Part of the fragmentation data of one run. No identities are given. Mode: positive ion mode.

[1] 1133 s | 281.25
263.253/1.000;235.245/0.395;245.258/0.239
264.263/0.212;207.163/0.210;197.137/0.153
165.188/0.118;179.175/0.114;137.121/0.105
183.138/0.102;123.118/0.094;246.230/0.086
225.234/0.080;211.188/0.079;169.157/0.076
109.116/0.071;155.169/0.068;205.205/0.052
206.116/0.043;223.183/0.042;193.209/0.041

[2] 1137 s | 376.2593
358.296/1.000;359.209/0.688;293.287/0.631
302.248/0.415;357.333/0.242;341.157/0.224
330.311/0.105;303.247/0.103;348.162/0.101
236.237/0.099;209.155/0.090;149.125/0.075
331.104/0.069;124.067/0.065;110.930/0.060
318.384/0.059;316.238/0.052;294.368/0.051
313.201/0.050;274.331/0.049;319.268/0.047
187.169/0.046;257.173/0.042;247.282/0.041

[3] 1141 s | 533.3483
392.359/1.000;515.370/0.686;516.465/0.244
524.842/0.225;421.352/0.215;255.242/0.184
473.405/0.112;475.418/0.092;477.368/0.088
474.445/0.075;487.502/0.065;498.433/0.055
457.430/0.050;497.451/0.048

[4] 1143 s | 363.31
307.083/1.000;195.130/0.959;257.238/0.281
89.082/0.258;345.269/0.252;133.076/0.222
177.098/0.196;301.238/0.078;319.282/0.067
151.112/0.055;251.043/0.044

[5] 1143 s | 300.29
300.291/1.000;283.263/0.431;282.279/0.162
239.237/0.061;95.085/0.036;282.316/0.036
140.144/0.034;109.101/0.027;123.117/0.022
263.734/0.021;97.101/0.018

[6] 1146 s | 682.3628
665.514/1.000;637.337/0.729;255.219/0.296
664.878/0.094

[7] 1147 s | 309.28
309.279/1.000;251.237/0.238;267.268/0.196
109.101/0.157;123.117/0.111;291.269/0.083
95.085/0.072;165.164/0.071;137.133/0.061
151.148/0.060;97.101/0.047;111.117/0.043
121.101/0.042;149.133/0.040;273.258/0.035
163.148/0.026;125.096/0.026;233.227/0.026
135.117/0.023;291.233/0.023;253.052/0.022
137.096/0.021;155.107/0.020;165.127/0.019
177.164/0.018;139.112/0.017;123.080/0.017
191.180/0.017

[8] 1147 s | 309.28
291.267/1.000;251.278/0.542;273.280/0.249
109.115/0.161;165.145/0.155;151.179/0.106
267.263/0.090;253.187/0.086;193.197/0.075
277.261/0.061;249.283/0.060;183.148/0.059
207.185/0.058;137.087/0.053;233.256/0.052
225.172/0.051;179.196/0.048;221.154/0.046
111.106/0.044;177.208/0.043;263.307/0.042

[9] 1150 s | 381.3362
363.326/1.000;109.101/0.529;123.117/0.365
151.148/0.336;345.316/0.241;95.085/0.211
149.060/0.175;191.180/0.167;137.133/0.163
163.148/0.144;97.101/0.118;111.117/0.116
149.133/0.115;111.081/0.107;137.096/0.100
121.101/0.091;139.112/0.087;140.144/0.086
165.164/0.083;205.196/0.077;259.170/0.074
135.117/0.071;203.144/0.069;177.164/0.062
221.190/0.062;233.226/0.061;135.081/0.061
127.112/0.055

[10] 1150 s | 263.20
263.201/1.000;175.112/0.161;135.081/0.106
151.076/0.086;179.107/0.077;149.096/0.073
165.091/0.067;123.117/0.059;161.096/0.047
245.191/0.040;189.128/0.035;245.227/0.032
97.101/0.021;147.081/0.021;163.112/0.018
109.101/0.017;95.085/0.015;177.128/0.014
193.123/0.009;133.065/0.009;137.133/0.008
207.138/0.008;123.081/0.007;203.144/0.007

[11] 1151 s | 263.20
245.232/1.000;175.120/0.648;149.107/0.296
135.065/0.260;123.128/0.229;179.112/0.207
151.103/0.187;189.135/0.150;165.112/0.139
161.104/0.137;163.097/0.120;137.117/0.076
193.245/0.074;207.181/0.071;97.123/0.068
205.152/0.058;191.202/0.051;95.112/0.049

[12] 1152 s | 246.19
229.139/1.000;190.055/0.569;202.244/0.223
134.116/0.221;210.951/0.191;143.923/0.167
204.157/0.158;130.119/0.151;123.162/0.147
162.124/0.135;151.063/0.112;136.130/0.112
188.105/0.100;152.016/0.085;175.125/0.083
191.102/0.083;172.093/0.074;121.132/0.072
177.103/0.071;174.181/0.060;96.087/0.059
93.112/0.045

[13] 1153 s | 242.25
225.078/1.000;224.179/0.962;207.165/0.799
200.223/0.271;206.163/0.260;97.088/0.119
210.121/0.109;213.139/0.090;196.240/0.078
185.151/0.077;183.210/0.069;69.024/0.068
233.915/0.059;167.203/0.045;168.089/0.044

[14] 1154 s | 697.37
639.446/1.000;669.541/0.146;680.583/0.112
679.750/0.108;637.412/0.104;638.681/0.089
610.629/0.062;323.287/0.041

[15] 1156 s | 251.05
167.116/1.000;149.194/0.563;109.106/0.432
232.136/0.427;193.203/0.417;125.147/0.388
177.217/0.367;191.184/0.313;151.187/0.299
153.199/0.247;181.158/0.214;215.272/0.204
209.192/0.202;135.134/0.188;139.163/0.180
195.219/0.176;107.120/0.173;179.232/0.159
205.215/0.140;113.089/0.108;223.192/0.104
56.975/0.061;117.123/0.053;180.179/0.050
150.082/0.042

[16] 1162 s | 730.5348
713.560/1.000;255.225/0.396;475.298/0.193
712.568/0.135;309.246/0.093;419.299/0.055
387.269/0.040

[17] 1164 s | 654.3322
581.243/1.000;637.306/0.283;525.185/0.171
393.088/0.075;373.226/0.051;570.376/0.048
294.322/0.042;111.980/0.041;259.981/0.041
240.097/0.040;298.188/0.040

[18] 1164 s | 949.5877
363.173/1.000;307.110/0.274;419.235/0.244
251.047/0.065

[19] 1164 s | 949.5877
475.305/1.000;363.206/0.580;419.215/0.542
307.142/0.145;251.076/0.091

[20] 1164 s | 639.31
583.250/1.000;527.188/0.362;582.247/0.221
369.183/0.217;611.328/0.202;526.185/0.156
639.315/0.148;394.090/0.104;395.092/0.093
393.087/0.061;338.028/0.051;433.155/0.044
337.024/0.043;181.026/0.043;471.124/0.043
339.029/0.042

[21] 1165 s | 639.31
583.287/1.000;611.347/0.259;582.418/0.243

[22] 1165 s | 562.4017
554.024/1.000;544.632/0.280;283.314/0.272
545.418/0.102;532.372/0.099;476.423/0.091
527.405/0.091;390.314/0.073;435.199/0.069
475.398/0.068;504.458/0.062;503.299/0.053
450.404/0.047;526.539/0.047;495.898/0.046
421.358/0.046;449.447/0.042;549.734/0.042

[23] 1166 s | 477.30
421.283/1.000;420.354/0.386;365.220/0.105
364.241/0.069;419.452/0.061;459.449/0.044

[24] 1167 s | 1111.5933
363.173/1.000;581.243/0.583;307.110/0.319
419.235/0.225;637.307/0.184;525.181/0.136
251.047/0.099

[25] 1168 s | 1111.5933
637.391/1.000;475.358/0.404;363.148/0.279
581.315/0.260;419.241/0.258;251.024/0.103
307.081/0.094;525.306/0.044

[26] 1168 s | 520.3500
419.235/1.000;363.173/0.956;475.298/0.364
307.110/0.061

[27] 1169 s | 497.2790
497.280/1.000;441.217/0.240;442.220/0.160
385.155/0.010

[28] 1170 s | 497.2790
442.240/1.000;441.249/0.995;480.392/0.203
391.820/0.194;481.362/0.170;453.502/0.049
215.997/0.044;489.852/0.042

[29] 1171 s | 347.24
291.114/1.000;329.250/0.765;225.210/0.279
235.110/0.258;207.116/0.193;165.133/0.176
193.091/0.116;189.153/0.100;149.032/0.096
221.153/0.096;123.133/0.096;109.098/0.092
195.149/0.088;151.118/0.087;289.315/0.081
191.131/0.074;311.247/0.068;137.063/0.066
141.108/0.065;163.203/0.058;330.304/0.056
205.119/0.054;167.146/0.052;245.207/0.047
217.208/0.046;319.278/0.045;249.289/0.041

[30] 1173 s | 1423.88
1423.892/1.000;1106.304/0.626;1185.989/0.578
1265.387/0.521;904.311/0.516;1363.647/0.493
1182.074/0.484;1319.567/0.469;1268.894/0.440
760.568/0.429;1016.888/0.427;916.725/0.424
978.471/0.399;1180.897/0.365;1105.649/0.363
1344.714/0.353;502.186/0.352;887.515/0.331
1209.218/0.329;333.019/0.328;952.720/0.277
778.337/0.266;1090.773/0.265;744.552/0.262
777.236/0.236;839.610/0.228;869.491/0.224
967.618/0.210

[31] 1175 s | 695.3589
686.511/1.000;687.151/0.515;677.682/0.380
678.540/0.311;227.289/0.095;637.452/0.089
545.152/0.060;639.493/0.057;660.445/0.051
649.643/0.047;664.769/0.047;633.577/0.045
501.845/0.043;369.383/0.042;355.326/0.042
463.022/0.041;679.167/0.040

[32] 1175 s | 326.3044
298.311/1.000;326.306/0.910;284.296/0.041

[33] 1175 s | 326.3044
298.329/1.000;308.341/0.191;309.328/0.154
291.330/0.058;284.199/0.047;290.344/0.042

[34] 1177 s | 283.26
265.244/1.000;247.297/0.418;123.131/0.115
137.160/0.094;109.117/0.092;95.130/0.084
163.157/0.079;149.175/0.068;177.205/0.067
227.125/0.063;207.245/0.057;165.184/0.053
81.115/0.049;125.168/0.046;169.146/0.044

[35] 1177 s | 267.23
267.232/1.000;137.133/0.631;249.222/0.620
183.138/0.534;95.085/0.450;123.117/0.448
109.101/0.432;151.148/0.348;113.060/0.281
179.143/0.257;165.128/0.243;221.227/0.188
165.164/0.175;141.091/0.175;231.211/0.174
97.101/0.161;111.117/0.133;151.112/0.126
123.081/0.118;137.096/0.117;193.159/0.108
161.133/0.092;155.107/0.087;197.154/0.084
121.101/0.078;163.149/0.061;107.085/0.061
211.169/0.057

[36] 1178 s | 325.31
123.117/1.000;109.101/0.858;95.085/0.507
137.133/0.502;151.148/0.453;97.101/0.405
111.117/0.405;165.164/0.374;163.148/0.280
307.264/0.261;149.133/0.225;121.101/0.208
135.081/0.193;125.133/0.174;177.164/0.171
191.180/0.169;123.081/0.168;307.301/0.164
205.196/0.142;135.117/0.141;107.086/0.132
282.316/0.129;91.054/0.129;179.180/0.126
139.112/0.125;195.066/0.116;127.112/0.111
183.174/0.105

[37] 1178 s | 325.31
307.277/1.000;289.287/0.404;298.321/0.344
123.115/0.238;151.194/0.172;165.174/0.166
109.092/0.146;269.197/0.128;137.182/0.105
191.247/0.095;205.147/0.082;111.046/0.061
99.136/0.059;177.163/0.058;219.236/0.048
265.267/0.045;279.225/0.045;163.156/0.043
183.188/0.043;141.149/0.043;195.188/0.042
233.231/0.041

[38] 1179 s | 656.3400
199.133/1.000;269.248/0.432;255.232/0.307
133.086/0.204;611.424/0.184;377.262/0.154
215.129/0.135;583.251/0.121;600.266/0.108
639.303/0.097;376.262/0.093;611.329/0.084
177.110/0.081;284.355/0.080;103.039/0.068
113.948/0.068;439.663/0.061;203.938/0.056
433.781/0.055;367.259/0.054;464.510/0.051

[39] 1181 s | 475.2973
419.199/1.000;363.139/0.807;401.188/0.625
345.126/0.508;307.074/0.199;307.110/0.199
289.063/0.120

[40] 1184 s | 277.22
259.179/1.000;203.173/0.495;175.096/0.448
151.110/0.321;137.117/0.255;221.088/0.238
193.190/0.237;149.059/0.234;165.134/0.215
135.061/0.212;123.140/0.150;109.111/0.138
163.192/0.138;179.136/0.133;207.195/0.119
177.182/0.118;161.181/0.118;191.059/0.112
219.178/0.091;189.214/0.080;233.242/0.054
235.165/0.052;205.246/0.051;147.140/0.045
217.188/0.041;231.212/0.041

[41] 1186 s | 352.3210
335.295/1.000;352.324/0.343;95.085/0.279
109.101/0.245;317.285/0.212;123.117/0.187
142.159/0.110;137.133/0.098;307.300/0.091
141.128/0.067;97.101/0.067;161.133/0.067
239.198/0.061;135.117/0.059;299.274/0.056
121.101/0.050;149.133/0.048;251.201/0.048
151.148/0.048;195.175/0.043;209.154/0.043
179.143/0.041;163.148/0.041;173.133/0.040

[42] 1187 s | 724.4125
706.632/1.000;707.552/0.861;661.455/0.579
638.468/0.367;666.507/0.362;675.523/0.355
715.448/0.342;716.090/0.261;690.478/0.220
689.607/0.213;637.405/0.202;309.256/0.198
668.325/0.191;678.671/0.183;692.624/0.173
539.317/0.164;184.089/0.161;671.730/0.154
364.367/0.144;705.548/0.134;647.956/0.129
653.466/0.126;648.973/0.115;283.254/0.112
512.393/0.112;674.485/0.110;390.110/0.105
665.465/0.104

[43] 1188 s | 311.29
293.278/1.000;275.305/0.582;151.141/0.468
165.159/0.240;191.189/0.224;109.117/0.206
123.115/0.180;137.106/0.139;279.219/0.113
95.096/0.108;267.242/0.104;179.223/0.098
233.258/0.094;255.287/0.093;177.228/0.091
127.103/0.087;111.120/0.086;149.131/0.079
167.099/0.064;125.123/0.064;97.121/0.062
193.194/0.044;183.152/0.043;209.118/0.042
81.077/0.042;213.252/0.041;237.250/0.041

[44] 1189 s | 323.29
305.277/1.000;287.238/0.192;265.274/0.181
123.121/0.165;109.105/0.101;267.244/0.080
151.127/0.074;165.099/0.070;179.177/0.066
277.312/0.049;249.230/0.045;221.241/0.044
247.249/0.042;181.172/0.040

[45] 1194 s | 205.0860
149.147/1.000;135.088/0.359;187.225/0.116
121.146/0.086;147.188/0.066;159.187/0.051

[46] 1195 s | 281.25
263.225/1.000;235.224/0.416;207.173/0.215
245.226/0.181;264.213/0.181;197.124/0.133
151.115/0.129;137.061/0.118;165.158/0.101
169.102/0.101;183.122/0.099;225.144/0.094
123.079/0.087;211.198/0.076;155.110/0.070
109.148/0.061;95.067/0.056;141.029/0.049
205.187/0.047;193.235/0.044;127.108/0.043

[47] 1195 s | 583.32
527.187/1.000;338.028/0.514;395.093/0.510
339.029/0.460;394.090/0.435;337.024/0.424
471.124/0.413;526.185/0.258;470.122/0.229
393.087/0.205;147.117/0.160;239.048/0.112
313.120/0.101;148.121/0.099;240.051/0.088
255.232/0.051;241.052/0.040

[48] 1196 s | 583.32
527.250/1.000;526.305/0.250;565.358/0.196
341.355/0.053

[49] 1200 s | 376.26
358.260/1.000;359.225/0.548;293.194/0.439
131.003/0.418;302.215/0.299;357.288/0.185
113.138/0.171;341.134/0.154;123.120/0.082
331.295/0.081;95.097/0.077;252.981/0.077
320.190/0.076;99.066/0.073;153.190/0.072
233.172/0.071;111.110/0.070;292.144/0.065
236.284/0.064;163.185/0.064;263.292/0.062
165.213/0.062;97.095/0.062;316.314/0.061
151.015/0.058;250.141/0.058;155.090/0.053
291.206/0.053

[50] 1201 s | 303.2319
201.138/1.000;285.226/0.457;191.156/0.159
219.181/0.159;149.072/0.156;177.080/0.144
233.250/0.102;247.145/0.101;229.201/0.058
135.102/0.051;257.301/0.048;217.226/0.047
189.184/0.042;245.225/0.040;205.184/0.040

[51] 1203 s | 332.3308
332.332/1.000;240.269/0.249;91.054/0.147

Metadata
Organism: Homo sapiens
Acquired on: LTQ Orbitrap Velos
Study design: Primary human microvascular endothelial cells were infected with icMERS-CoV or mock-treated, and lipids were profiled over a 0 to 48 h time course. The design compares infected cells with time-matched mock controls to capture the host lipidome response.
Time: 36 h
Extract: MPLEx chloroform phase (lipids)
Material: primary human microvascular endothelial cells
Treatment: mock infection
Method: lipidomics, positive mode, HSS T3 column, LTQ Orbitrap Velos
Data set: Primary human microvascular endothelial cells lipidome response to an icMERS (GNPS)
